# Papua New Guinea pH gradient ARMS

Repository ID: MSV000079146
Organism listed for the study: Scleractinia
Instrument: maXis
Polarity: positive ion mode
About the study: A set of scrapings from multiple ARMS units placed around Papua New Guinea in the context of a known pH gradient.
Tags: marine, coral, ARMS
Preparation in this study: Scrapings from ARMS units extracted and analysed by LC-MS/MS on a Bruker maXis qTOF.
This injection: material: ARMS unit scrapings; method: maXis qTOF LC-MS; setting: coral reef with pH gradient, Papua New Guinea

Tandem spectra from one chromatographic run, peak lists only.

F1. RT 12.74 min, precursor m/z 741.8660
650.8853:135; 582.8541:160; 536.1027:138; 472.9073:206;
447.8976:132; 430.9478:127; 430.9100:173; 404.9179:518;
401.9341:127; 385.1588:162; 363.9342:127; 362.9207:281;
336.9259:677; 336.0044:129; 333.9511:333; 319.2338:135;
294.9291:135; 265.9619:999; 226.9487:173; 200.9493:407;
158.9626:143; 90.9774:179

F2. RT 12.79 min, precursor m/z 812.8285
702.8613:133; 673.9014:163; 634.8747:153; 608.8721:306;
541.8914:153; 540.8831:206; 537.9036:359; 498.9009:212;
472.9006:138; 470.9197:130; 404.9131:229; 401.9337:214;
362.9285:691; 265.9582:240; 263.1255:135; 242.9193:135;
227.9487:176; 226.9506:790; 174.9400:143; 150.1259:999;
135.1034:155; 107.0957:161

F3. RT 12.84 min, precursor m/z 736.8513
702.8649:309; 670.1902:124; 667.1179:124; 636.9058:112;
634.8749:222; 603.9745:116; 566.8849:273; 556.8707:122;
499.8984:120; 498.9011:291; 446.8940:122; 430.9170:238;
420.4152:130; 381.3050:122; 363.9423:134; 362.9260:688;
309.3155:126; 295.9349:118; 234.0753:122; 227.9589:159;
226.9515:999; 158.9622:275

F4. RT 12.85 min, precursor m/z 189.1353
189.1347:124; 174.1206:145; 173.1058:145; 149.1215:423;
135.0995:122; 134.1204:108; 134.0960:999; 132.9590:129;
119.0705:145; 100.9567:108; 91.0541:131

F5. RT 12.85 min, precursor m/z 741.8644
739.6542:144; 738.4963:147; 583.8778:158; 515.8854:226;
498.9155:169; 480.1969:158; 469.9374:324; 434.8783:248;
404.9127:403; 401.9407:300; 362.9251:264; 336.9236:237;
294.9363:237; 268.9635:166; 265.9641:558; 242.9300:158;
226.9521:999; 226.9174:163; 200.9507:378; 174.9383:150;
158.9612:474; 129.9857:152

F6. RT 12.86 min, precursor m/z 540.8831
539.2732:136; 538.5802:100; 407.1369:121; 404.9152:128;
366.9202:95; 336.9302:119; 280.7454:105; 268.9667:114;
265.9590:176; 243.9453:124; 226.9540:150; 201.9603:124;
200.9517:999; 198.9537:121; 197.9729:107; 197.1137:143;
179.0528:124; 158.9700:243; 136.0054:302; 135.0046:164;
132.0450:121; 129.9876:578

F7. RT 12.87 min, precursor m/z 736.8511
733.8268:114; 702.8798:400; 634.8848:204; 566.8979:134;
558.8553:112; 550.1899:105; 499.9124:123; 498.9014:263;
464.9088:140; 431.9249:106; 430.9182:625; 381.3018:108;
363.2955:105; 362.9270:290; 350.9347:118; 330.2943:101;
327.9113:112; 294.9384:278; 271.9161:106; 228.9561:120;
226.9527:999; 158.9654:295

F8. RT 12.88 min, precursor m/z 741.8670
730.8646:182; 685.4454:146; 540.9161:146; 504.2383:174;
430.9127:416; 404.9245:146; 401.9379:172; 362.9249:473;
337.9389:169; 336.9294:734; 333.9593:166; 294.9420:276;
270.2351:177; 266.9783:146; 265.9626:242; 242.9303:229;
237.1642:172; 227.9593:166; 226.9543:999; 200.9517:427;
158.9648:281; 129.9843:148

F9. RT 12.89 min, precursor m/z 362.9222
360.4373:86; 358.9840:51; 347.1634:42; 345.2563:80;
275.2005:84; 240.0472:86; 232.0589:102; 231.0703:59;
230.0581:265; 229.0847:33; 226.9512:284; 212.0501:93;
200.9545:73; 176.9761:106; 161.1614:31; 159.9635:86;
159.1113:73; 158.9643:999; 157.1044:62; 148.1119:75;
90.9784:293

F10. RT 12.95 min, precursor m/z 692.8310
502.8733:206; 430.9236:187; 423.8864:128; 380.2427:165;
363.9203:142; 362.9279:170; 355.0417:131; 354.8830:140;
353.0981:131; 352.8969:212; 341.1550:154; 336.9200:441;
298.9267:154; 294.9369:193; 261.1346:140; 227.9541:148;
226.9466:999; 216.9234:497; 200.9459:421; 158.9623:374;
140.9587:145; 135.0025:162

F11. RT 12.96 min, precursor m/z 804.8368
802.7053:79; 770.8795:175; 702.8752:164; 635.9222:71;
634.8932:94; 595.0040:85; 587.3728:69; 566.9573:69;
566.8950:129; 558.8311:74; 530.9588:66; 499.9384:75;
499.8983:74; 498.9088:106; 430.9205:478; 362.9286:427;
350.3558:75; 310.9199:78; 302.1531:66; 294.9446:109;
227.9610:74; 226.9525:999

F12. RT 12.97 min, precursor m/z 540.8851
465.3027:124; 378.2753:93; 363.9444:90; 362.9276:105;
318.8554:69; 294.9420:111; 283.9751:122; 265.9690:250;
250.1505:122; 249.1757:76; 243.9381:97; 226.9514:355;
207.1339:103; 200.9546:999; 198.9664:118; 197.9658:109;
171.0969:80; 159.0000:149; 158.9625:114; 135.0033:105;
132.9900:97; 129.9904:162

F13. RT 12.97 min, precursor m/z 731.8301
693.6657:140; 687.4786:178; 643.6064:147; 625.8768:156;
624.8557:184; 545.1217:153; 540.8735:156; 490.8575:150;
430.9272:253; 422.9001:153; 421.9073:172; 420.8801:137;
362.9378:278; 353.0618:184; 352.9034:147; 294.9370:278;
265.9681:228; 257.9283:137; 226.9526:999; 216.9285:197;
158.9731:165; 120.9903:234

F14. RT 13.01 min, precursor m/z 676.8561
651.9441:125; 541.9456:164; 540.9598:120; 498.9565:267;
472.9676:546; 469.9872:157; 450.0012:130; 447.9852:132;
431.9615:122; 413.2976:135; 404.9678:389; 402.0536:120;
401.9924:277; 374.9727:130; 368.2315:145; 362.9695:193;
336.9695:524; 276.9538:118; 242.9577:152; 228.9853:154;
226.9781:999; 200.9778:282

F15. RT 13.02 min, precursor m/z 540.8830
538.5715:110; 443.3088:99; 366.9570:95; 339.2009:119;
336.9722:101; 318.2802:135; 295.1803:132; 293.0572:137;
266.9987:95; 265.9980:95; 261.1768:148; 249.1439:104;
242.9531:139; 226.9811:780; 200.9751:999; 198.9806:104;
198.0020:117; 174.9621:119; 160.9866:126; 158.9865:331;
135.0179:176; 130.0042:238

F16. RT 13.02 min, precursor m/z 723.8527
721.6957:206; 685.5266:224; 566.9481:322; 538.9960:152;
515.9863:179; 498.9492:155; 479.2045:188; 469.9827:167;
430.9731:540; 404.9783:188; 362.9756:430; 339.0067:149;
311.1690:188; 294.9707:170; 265.9960:206; 244.9925:206;
226.9790:999; 200.9806:176; 198.0132:155; 158.9846:432;
151.0413:152; 78.9934:149

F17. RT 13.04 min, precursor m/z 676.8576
635.0157:153; 624.9817:156; 583.9986:172; 567.0042:188;
472.9874:513; 469.9989:185; 451.2940:135; 446.9820:214;
430.9914:560; 404.9896:716; 364.9937:145; 362.9890:270;
352.9642:140; 336.9884:560; 268.9818:159; 266.0104:420;
257.2817:140; 243.9792:159; 242.9640:166; 226.9901:999;
200.9872:235; 130.0110:153

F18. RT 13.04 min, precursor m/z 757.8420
755.5844:196; 634.9863:181; 608.9861:245; 582.9938:153;
557.9647:181; 556.9609:164; 498.9868:213; 488.9646:374;
474.9882:176; 472.9957:179; 470.0127:245; 430.9913:524;
420.9645:153; 364.0024:155; 362.9910:530; 336.9911:179;
295.0088:167; 227.9950:176; 226.9896:999; 216.9562:155;
200.9846:199; 158.9940:184

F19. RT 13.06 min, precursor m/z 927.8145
925.9041:246; 924.8625:114; 923.8785:68; 906.9813:113;
880.9943:82; 780.7973:65; 760.7823:68; 606.0369:83;
593.0005:79; 566.9981:119; 558.9653:80; 432.0046:88;
431.0005:270; 402.0128:67; 365.0054:65; 363.9984:73;
362.9936:141; 294.9971:83; 266.0126:79; 226.9937:999;
158.9953:132; 90.9953:76

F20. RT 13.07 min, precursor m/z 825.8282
823.8820:165; 823.8256:300; 812.9680:160; 771.0334:147;
770.9929:208; 703.0024:196; 692.9768:175; 674.9933:140;
635.0165:158; 624.9706:132; 623.0048:147; 609.0057:183;
566.7653:137; 556.9653:132; 502.9745:178; 488.9807:208;
470.0193:132; 431.0036:320; 362.9977:292; 266.0110:300;
226.9943:999; 158.9923:130

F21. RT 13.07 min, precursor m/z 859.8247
829.6868:157; 825.9701:166; 812.9589:141; 771.0063:133;
768.8745:130; 720.9831:144; 703.0069:209; 634.9957:220;
608.9792:176; 566.9950:209; 515.9758:128; 449.0060:141;
447.9733:157; 430.9934:421; 362.9967:217; 294.9981:144;
287.1812:147; 228.9967:144; 226.9949:999; 205.1135:149;
200.9897:133; 158.9962:391

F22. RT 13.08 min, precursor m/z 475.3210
473.4325:291; 459.3403:166; 381.2239:192; 378.9966:250;
340.2174:114; 337.3014:328; 313.1451:172; 310.9687:208;
310.3057:203; 271.1573:286; 268.9821:234; 243.9767:359;
233.1170:192; 226.9909:484; 201.9915:239; 200.9807:999;
194.8814:161; 180.0860:276; 175.9803:234; 158.9879:536;
135.0232:250; 90.9922:172

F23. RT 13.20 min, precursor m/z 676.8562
612.8768:80; 498.9132:123; 446.8914:128; 439.8823:75;
430.9094:155; 405.9512:84; 404.9133:179; 379.9210:100;
378.8995:117; 336.9285:661; 310.8807:82; 306.8963:167;
294.0057:81; 268.9327:113; 244.9311:75; 242.9225:163;
238.0647:80; 228.9569:87; 226.9507:527; 200.9510:999;
158.9648:435; 106.9533:96

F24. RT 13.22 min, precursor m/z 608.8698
553.4019:49; 518.9701:45; 441.9277:47; 430.9643:42;
407.8903:58; 378.9567:73; 362.9697:74; 356.9467:50;
337.0211:64; 336.9633:172; 311.1495:39; 294.9657:45;
268.9718:42; 242.9500:130; 240.9088:51; 227.9809:56;
226.9760:433; 223.1223:60; 201.9749:42; 200.9730:999;
174.9527:46; 158.9772:105

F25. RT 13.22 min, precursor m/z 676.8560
498.9583:86; 446.9643:93; 442.9185:120; 430.9581:134;
404.9536:121; 362.9649:103; 343.2060:90; 338.9678:73;
337.9608:114; 336.9633:501; 310.9448:76; 294.9723:136;
268.9634:137; 265.9868:85; 243.9706:68; 242.9532:240;
228.9773:85; 226.9746:338; 202.9781:69; 201.9699:69;
200.9731:999; 158.9784:166

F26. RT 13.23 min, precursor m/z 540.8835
512.2858:76; 430.9632:94; 420.9037:83; 416.8994:89;
389.2164:83; 310.9592:91; 294.9734:75; 288.9553:145;
262.9637:118; 244.9539:73; 242.9492:81; 236.9616:92;
226.9738:635; 222.9707:83; 220.9610:157; 201.9779:97;
200.9726:999; 198.9452:99; 174.9594:102; 158.9809:134;
134.8475:89; 106.9652:78

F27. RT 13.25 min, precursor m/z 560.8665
512.1130:45; 444.9483:50; 394.7765:45; 360.4465:44;
356.9901:73; 337.0081:45; 290.9903:50; 289.9934:147;
288.9869:999; 287.9846:57; 278.9706:57; 271.9567:50;
262.9772:60; 242.9935:50; 227.9979:47; 227.0031:114;
222.9974:45; 220.9840:417; 218.9673:49; 159.0000:235;
147.8401:61; 143.0776:63

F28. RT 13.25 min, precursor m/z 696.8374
676.0311:52; 616.9705:49; 612.9280:51; 508.9514:47;
493.0115:64; 490.9536:48; 486.9815:59; 480.3174:51;
431.0157:53; 424.9933:260; 401.0179:49; 362.9991:63;
356.9883:142; 290.9885:86; 289.9959:56; 288.9863:999;
288.7857:49; 239.0044:50; 227.0031:463; 220.9810:121;
200.9977:73; 159.0006:106

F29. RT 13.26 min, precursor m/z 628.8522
564.9623:51; 561.0031:55; 553.9507:47; 530.9078:50;
486.9760:103; 424.9942:78; 422.9536:46; 418.9655:48;
370.0093:44; 356.9893:125; 354.9541:59; 307.0086:57;
291.9774:51; 290.9898:52; 289.9900:44; 288.9863:999;
273.0016:51; 239.0006:52; 227.0045:229; 220.9845:295;
217.1100:56; 158.9982:129

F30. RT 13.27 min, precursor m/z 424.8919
423.3295:128; 392.8735:135; 330.9362:123; 292.1941:135;
289.9564:132; 288.9611:258; 282.9356:112; 262.9022:93;
260.9213:93; 250.9714:88; 238.9681:91; 232.9548:277;
221.9596:188; 220.9622:999; 214.9428:200; 196.9465:100;
194.9683:102; 186.9514:144; 170.9459:132; 159.9847:112;
155.9125:100; 107.9899:109

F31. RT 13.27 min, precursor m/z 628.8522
626.8719:110; 502.9110:81; 490.9319:101; 448.8805:105;
404.9197:108; 376.9426:100; 356.9482:260; 331.9617:113;
294.9701:84; 294.9154:88; 290.9536:84; 289.9528:149;
288.9541:999; 268.8966:81; 238.9724:93; 227.9882:106;
226.9769:314; 220.9592:316; 198.9739:103; 160.9831:96;
158.9818:424; 46.0406:110

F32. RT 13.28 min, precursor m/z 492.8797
485.8473:79; 398.9087:99; 382.0684:73; 357.9067:92;
350.9379:107; 334.9164:79; 312.9956:82; 312.8688:86;
304.9631:137; 289.9677:73; 288.9537:515; 274.9444:165;
244.8977:92; 226.9824:89; 221.9667:77; 220.9601:999;
204.9789:88; 194.9572:82; 174.9714:82; 158.9801:168;
123.0567:77; 90.9887:77

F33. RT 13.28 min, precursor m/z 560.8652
530.9467:61; 480.8894:81; 430.9311:61; 418.9294:114;
394.9118:66; 392.9169:87; 380.9391:83; 368.9058:66;
356.9577:61; 352.9312:63; 350.9319:62; 344.9268:59;
336.9192:62; 289.9572:121; 288.9534:999; 283.7338:65;
226.9786:159; 220.9603:447; 219.0970:66; 158.9828:303;
140.9772:57; 90.9925:82

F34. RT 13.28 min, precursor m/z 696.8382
581.0707:175; 550.9203:194; 548.9086:200; 534.9333:181;
492.9510:270; 460.9437:226; 444.8834:185; 424.9425:805;
420.9577:172; 418.9510:185; 400.9546:178; 376.9580:188;
356.9546:258; 354.9195:181; 350.9471:277; 314.9812:175;
307.9840:213; 288.9564:999; 242.9557:194; 227.9797:220;
226.9770:318; 158.9805:344

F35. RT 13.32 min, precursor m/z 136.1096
136.1101:362; 122.0902:120; 121.0893:999; 120.9776:67;
120.0812:459; 119.0698:131; 118.9244:120; 118.0600:189;
107.0750:128; 106.0642:409; 103.0606:217; 94.0614:142;
93.0585:164
